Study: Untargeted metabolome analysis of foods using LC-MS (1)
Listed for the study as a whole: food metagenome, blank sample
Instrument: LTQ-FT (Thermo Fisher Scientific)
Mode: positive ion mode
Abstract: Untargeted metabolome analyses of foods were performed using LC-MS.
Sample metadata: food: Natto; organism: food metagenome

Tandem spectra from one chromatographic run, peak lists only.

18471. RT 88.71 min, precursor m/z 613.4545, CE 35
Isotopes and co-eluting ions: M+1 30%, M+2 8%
426.1839, 100; 443.4459, 13; 412.2751, 6; 398.3903, 6

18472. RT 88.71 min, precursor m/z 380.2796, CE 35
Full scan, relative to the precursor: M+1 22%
362.3831, 100; 261.1857, 92; 119.9637, 31; 243.2199, 31; 336.3619, 15; 344.3762, 10; 279.2739, 9; 334.3022, 9; 298.2671, 6; 272.1411, 5; 282.2440, 4; 258.1908, 4; 324.1890, 4; 244.0812, 4; 318.3180, 3; 270.1888, 3

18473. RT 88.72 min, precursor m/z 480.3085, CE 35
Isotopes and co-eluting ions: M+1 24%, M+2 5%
462.3410, 100; 339.3279, 42; 419.2093, 6

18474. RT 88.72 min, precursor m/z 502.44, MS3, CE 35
443.3034, 100; 444.2685, 16

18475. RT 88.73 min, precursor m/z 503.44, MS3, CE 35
444.3494, 100; 443.2389, 20; 163.0814, 6

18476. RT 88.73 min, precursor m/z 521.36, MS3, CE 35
503.4636, 100; 185.1095, 10; 183.9496, 10; 443.5814, 4

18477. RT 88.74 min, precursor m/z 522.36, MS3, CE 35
504.3282, 100; 184.1736, 15; 502.6163, 4; 186.0307, 4; 185.1405, 3

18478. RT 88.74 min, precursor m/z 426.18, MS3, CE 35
398.3228, 100; 327.3021, 10

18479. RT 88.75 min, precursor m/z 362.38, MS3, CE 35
344.1608, 100; 316.2615, 86; 261.1717, 81; 334.3105, 65; 318.2727, 52; 243.1911, 48; 280.3576, 22; 266.3554, 14; 238.0451, 13; 219.1911, 13; 264.0941, 10; 106.8587, 10; 268.1777, 9; 254.1483, 9; 217.5116, 9; 155.9528, 9; 120.6339, 8; 289.2242, 8; 130.8304, 8; 278.2891, 8; 220.3038, 7; 306.4356, 7; 344.8047, 6; 144.9419, 6; 262.2519, 6; 199.2298, 6; 147.0433, 6; 159.0661, 6

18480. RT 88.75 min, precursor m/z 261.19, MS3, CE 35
243.2737, 100; 149.1000, 22; 135.1509, 21; 173.1287, 18; 175.1159, 17; 162.9961, 13; 177.2283, 12; 214.9386, 9; 147.2081, 9; 145.1873, 9; 187.1018, 8; 153.2285, 8; 112.8156, 7; 233.0403, 7; 205.0824, 5; 107.0139, 5; 118.9648, 4; 130.8817, 4; 161.0760, 4; 188.9321, 3; 92.8104, 3; 159.1593, 3; 133.0615, 3; 203.1644, 3

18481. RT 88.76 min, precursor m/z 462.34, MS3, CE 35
419.2827, 100; 444.3830, 45; 265.0680, 32; 154.9536, 14; 422.4267, 11; 215.6335, 11; 335.0587, 8; 279.4204, 7; 376.5432, 5

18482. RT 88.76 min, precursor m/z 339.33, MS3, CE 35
109.0987, 100; 265.1518, 90; 243.5686, 64; 137.0410, 47; 181.0260, 43; 149.2146, 38

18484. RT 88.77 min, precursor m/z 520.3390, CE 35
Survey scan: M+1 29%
502.4542, 100; 503.4183, 35; 184.0744, 18

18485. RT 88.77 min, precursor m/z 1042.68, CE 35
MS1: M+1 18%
521.4094, 100; 522.4069, 80; 520.3397, 49; 523.4719, 31; 504.4775, 31; 503.4393, 27; 502.3344, 16; 625.3779, 12; 624.3921, 9; 535.3942, 8; 505.4454, 7; 536.4849, 6; 534.6085, 5; 626.3971, 5; 623.3232, 4; 719.5961, 3

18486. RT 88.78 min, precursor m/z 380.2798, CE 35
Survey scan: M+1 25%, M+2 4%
362.3938, 100; 261.2982, 97; 120.0053, 35; 243.2607, 21; 336.2994, 13; 334.2888, 11; 344.3307, 9; 324.3172, 7; 310.1881, 6; 296.1618, 6; 272.1065, 5; 298.2103, 5; 258.0682, 4; 284.1670, 4; 233.1721, 4; 186.1497, 3; 286.1346, 3

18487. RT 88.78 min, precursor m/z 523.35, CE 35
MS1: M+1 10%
505.4695, 100; 504.4952, 49; 184.0810, 12; 503.4453, 9; 185.9648, 7; 185.1028, 5

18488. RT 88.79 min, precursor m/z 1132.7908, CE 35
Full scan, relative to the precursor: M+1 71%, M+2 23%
1114.8319, 100; 306.9578, 37; 783.9023, 22; 838.4760, 19; 818.6792, 17

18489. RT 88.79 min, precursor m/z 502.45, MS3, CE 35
443.2691, 100; 444.3568, 13

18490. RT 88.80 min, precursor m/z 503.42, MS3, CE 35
444.3945, 100; 443.3347, 13

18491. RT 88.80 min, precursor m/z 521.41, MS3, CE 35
503.4210, 100; 184.0559, 7; 185.1628, 5

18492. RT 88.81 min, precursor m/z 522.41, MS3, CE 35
504.4531, 100; 184.0571, 24; 502.6634, 17

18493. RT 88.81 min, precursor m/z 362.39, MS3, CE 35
316.2361, 100; 261.2060, 90; 243.1863, 63; 334.4214, 56; 318.2841, 49; 344.3740, 27; 280.1564, 21; 156.0914, 19; 266.3331, 17; 161.1848, 17; 241.3248, 16; 100.2425, 13; 292.0825, 12; 210.0172, 11; 238.0222, 10; 163.0984, 10; 173.0827, 10; 299.2236, 10; 128.1321, 9; 259.3085, 7; 326.2767, 7; 298.3065, 6; 301.2717, 6; 294.0339, 6; 203.2436, 5; 219.4219, 5; 176.9712, 4; 165.0866, 4

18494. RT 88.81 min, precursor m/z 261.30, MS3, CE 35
243.2710, 100; 149.0377, 20; 163.1293, 17; 187.0266, 14; 135.0675, 9; 233.3288, 9; 132.7639, 7; 159.0852, 7; 177.1223, 7; 161.2805, 6; 201.1981, 5; 203.1487, 4; 172.9606, 4; 151.0458, 4; 153.2343, 4; 175.1360, 4; 191.3799, 3; 179.0861, 3

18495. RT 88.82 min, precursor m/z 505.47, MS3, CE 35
446.2806, 100; 445.3870, 35

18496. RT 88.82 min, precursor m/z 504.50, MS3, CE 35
445.3427, 100; 446.3653, 33; 444.2531, 21

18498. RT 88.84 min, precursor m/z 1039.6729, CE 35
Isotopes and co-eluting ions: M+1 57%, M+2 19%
520.3963, 100; 502.4158, 45; 623.3546, 11; 534.5125, 8; 685.4449, 4; 980.6465, 3

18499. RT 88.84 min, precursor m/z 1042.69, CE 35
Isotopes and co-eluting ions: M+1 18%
521.4423, 100; 522.3966, 71; 520.4246, 51; 503.4831, 44; 504.5378, 30; 502.4623, 23; 523.5314, 21; 625.4081, 18; 535.3049, 9; 534.5114, 9; 623.8463, 7; 505.5299, 7; 624.5140, 5; 1024.6511, 4; 982.6770, 4; 537.0063, 4

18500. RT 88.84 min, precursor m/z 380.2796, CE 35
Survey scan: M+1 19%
362.4322, 100; 261.3083, 60; 119.9818, 26; 243.1841, 20; 344.3579, 9; 334.2540, 6; 298.2896, 5; 286.1904, 5; 177.2247, 4; 296.1523, 4; 258.3121, 4; 324.3348, 3

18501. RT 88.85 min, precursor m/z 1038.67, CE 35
679.6260, 100; 762.5521, 91; 754.0764, 80; 1020.6031, 79; 562.3591, 47; 661.3123, 46; 693.5392, 41

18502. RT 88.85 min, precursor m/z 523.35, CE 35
505.4032, 100; 504.4571, 57; 183.9635, 10; 503.5226, 8; 185.0966, 7; 185.9650, 4; 502.5269, 3
